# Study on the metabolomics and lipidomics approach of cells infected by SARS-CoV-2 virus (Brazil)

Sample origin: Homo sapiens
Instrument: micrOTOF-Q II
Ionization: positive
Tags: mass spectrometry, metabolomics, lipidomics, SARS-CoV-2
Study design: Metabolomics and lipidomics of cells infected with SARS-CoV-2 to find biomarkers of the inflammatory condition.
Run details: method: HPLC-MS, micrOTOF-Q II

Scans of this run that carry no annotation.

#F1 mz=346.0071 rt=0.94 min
m/z & rel. int. \\
96.958 & 30 \\
98.075 & 89 \\
98.867 & 28 \\
99.945 & 110 \\
101.974 & 46 \\
111.102 & 103 \\
112.096 & 587 \\
113.104 & 87 \\
121.066 & 106 \\
132.941 & 99 \\
133.024 & 96 \\
142.979 & 44 \\
145.991 & 46 \\
163.003 & 80 \\
258.047 & 92 \\
259.023 & 92 \\
260.220 & 30 \\
267.090 & 78 \\
291.930 & 106 \\
302.015 & 1000 \\
303.018 & 55 \\
303.966 & 37 \\
305.140 & 37 \\
305.940 & 85 \\

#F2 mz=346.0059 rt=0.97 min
m/z & rel. int. \\
96.949 & 113 \\
97.067 & 214 \\
99.860 & 50 \\
100.985 & 82 \\
101.954 & 97 \\
109.078 & 116 \\
109.986 & 160 \\
111.087 & 85 \\
112.091 & 638 \\
116.984 & 145 \\
126.975 & 104 \\
128.006 & 173 \\
148.006 & 129 \\
172.023 & 120 \\
177.019 & 138 \\
177.119 & 44 \\
258.026 & 264 \\
260.118 & 47 \\
274.905 & 110 \\
292.893 & 31 \\
302.025 & 1000 \\
304.005 & 57 \\
346.008 & 267 \\

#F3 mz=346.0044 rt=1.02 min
m/z & rel. int. \\
97.893 & 34 \\
98.073 & 117 \\
99.087 & 319 \\
107.083 & 188 \\
110.077 & 91 \\
110.999 & 124 \\
111.097 & 238 \\
112.099 & 645 \\
115.982 & 67 \\
131.005 & 124 \\
200.018 & 144 \\
216.996 & 138 \\
251.987 & 107 \\
258.043 & 201 \\
299.065 & 114 \\
302.014 & 1000 \\
303.013 & 94 \\
304.060 & 30 \\
304.243 & 30 \\
304.830 & 60 \\
343.895 & 121 \\
346.009 & 530 \\

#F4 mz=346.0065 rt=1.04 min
m/z & rel. int. \\
97.065 & 171 \\
97.940 & 33 \\
100.001 & 151 \\
112.093 & 979 \\
115.979 & 122 \\
116.978 & 433 \\
198.012 & 131 \\
243.004 & 98 \\
244.765 & 37 \\
246.248 & 98 \\
258.020 & 155 \\
258.246 & 143 \\
260.013 & 135 \\
283.944 & 184 \\
287.195 & 131 \\
287.941 & 94 \\
300.035 & 127 \\
302.025 & 1000 \\
303.034 & 273 \\
328.191 & 147 \\
330.943 & 171 \\

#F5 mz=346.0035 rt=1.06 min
m/z & rel. int. \\
97.080 & 390 \\
98.057 & 213 \\
99.084 & 241 \\
99.945 & 404 \\
101.960 & 284 \\
104.999 & 234 \\
110.063 & 234 \\
112.120 & 319 \\
130.970 & 397 \\
142.999 & 376 \\
157.048 & 270 \\
158.018 & 262 \\
258.026 & 766 \\
262.194 & 156 \\
294.211 & 270 \\
299.163 & 135 \\
301.859 & 113 \\
302.022 & 1000 \\
302.222 & 184 \\
303.078 & 354 \\
305.265 & 121 \\
305.787 & 255 \\
343.254 & 284 \\

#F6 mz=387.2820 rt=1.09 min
m/z & rel. int. \\
97.064 & 769 \\
107.080 & 500 \\
109.083 & 654 \\
119.077 & 410 \\
129.063 & 346 \\
134.095 & 321 \\
145.096 & 385 \\
176.942 & 385 \\
216.943 & 359 \\
271.216 & 1000 \\
273.206 & 654 \\
274.860 & 154 \\
288.952 & 205 \\
289.206 & 423 \\
326.155 & 487 \\
336.723 & 192 \\
337.337 & 244 \\
342.898 & 115 \\
345.837 & 103 \\
346.972 & 359 \\
351.933 & 308 \\
385.334 & 269 \\
385.450 & 256 \\

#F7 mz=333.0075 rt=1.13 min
m/z & rel. int. \\
98.974 & 366 \\
100.890 & 122 \\
106.983 & 221 \\
128.981 & 344 \\
158.998 & 290 \\
166.953 & 305 \\
181.796 & 84 \\
184.123 & 99 \\
257.008 & 198 \\
262.093 & 374 \\
273.975 & 336 \\
281.034 & 282 \\
286.994 & 1000 \\
288.013 & 191 \\
293.219 & 229 \\
295.965 & 305 \\
299.066 & 61 \\
309.197 & 69 \\
309.963 & 160 \\
312.975 & 290 \\
314.071 & 382 \\
315.007 & 305 \\
323.743 & 53 \\
331.162 & 267 \\

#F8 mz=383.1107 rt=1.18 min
m/z & rel. int. \\
96.917 & 339 \\
112.896 & 376 \\
114.889 & 266 \\
191.071 & 220 \\
203.056 & 1000 \\
204.053 & 468 \\
244.065 & 266 \\
253.996 & 312 \\
274.941 & 293 \\
275.900 & 138 \\
278.053 & 321 \\
279.978 & 339 \\
281.063 & 165 \\
284.957 & 303 \\
293.016 & 293 \\
293.183 & 376 \\
294.973 & 183 \\
300.914 & 257 \\
302.993 & 349 \\
311.016 & 449 \\
317.117 & 321 \\
319.013 & 367 \\
323.000 & 293 \\
337.301 & 101 \\
345.032 & 92 \\
349.942 & 156 \\
360.950 & 385 \\

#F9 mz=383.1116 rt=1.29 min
m/z & rel. int. \\
96.916 & 308 \\
98.977 & 534 \\
112.895 & 436 \\
114.890 & 519 \\
136.050 & 226 \\
203.056 & 707 \\
265.021 & 188 \\
267.974 & 406 \\
268.088 & 263 \\
268.863 & 248 \\
275.019 & 248 \\
276.961 & 308 \\
278.979 & 83 \\
281.837 & 105 \\
283.017 & 188 \\
288.016 & 218 \\
288.150 & 90 \\
289.929 & 143 \\
291.906 & 353 \\
295.000 & 316 \\
297.073 & 158 \\
297.952 & 98 \\
299.828 & 188 \\
307.106 & 353 \\
314.991 & 256 \\
334.918 & 233 \\
338.873 & 180 \\
350.098 & 75 \\
381.089 & 1000 \\

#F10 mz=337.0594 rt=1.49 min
m/z & rel. int. \\
97.021 & 10 \\
102.049 & 12 \\
103.974 & 7 \\
110.059 & 6 \\
114.062 & 10 \\
117.993 & 10 \\
132.005 & 8 \\
146.021 & 9 \\
168.086 & 11 \\
202.075 & 7 \\
261.042 & 10 \\
263.070 & 15 \\
273.003 & 8 \\
278.057 & 10 \\
279.051 & 109 \\
280.054 & 22 \\
291.055 & 6 \\
293.072 & 22 \\
309.044 & 20 \\
315.059 & 11 \\
317.052 & 8 \\
318.041 & 10 \\
331.037 & 6 \\
332.978 & 8 \\
335.101 & 25 \\
337.062 & 1000 \\

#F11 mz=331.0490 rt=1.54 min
m/z & rel. int. \\
92.997 & 308 \\
95.055 & 77 \\
98.972 & 205 \\
104.052 & 231 \\
112.044 & 288 \\
114.061 & 250 \\
118.985 & 276 \\
136.952 & 77 \\
143.023 & 192 \\
168.007 & 199 \\
197.118 & 263 \\
272.064 & 327 \\
287.063 & 1000 \\
294.141 & 199 \\
297.059 & 256 \\
305.067 & 205 \\
307.063 & 218 \\
309.700 & 71 \\
314.080 & 481 \\
315.111 & 340 \\
316.046 & 205 \\
329.202 & 199 \\

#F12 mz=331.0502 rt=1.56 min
m/z & rel. int. \\
104.052 & 41 \\
111.092 & 81 \\
112.046 & 46 \\
159.873 & 22 \\
269.083 & 30 \\
270.051 & 117 \\
273.940 & 106 \\
279.824 & 35 \\
279.934 & 22 \\
287.056 & 285 \\
289.066 & 47 \\
302.040 & 74 \\
311.012 & 17 \\
314.105 & 54 \\
314.218 & 46 \\
315.972 & 8 \\
331.050 & 1000 \\
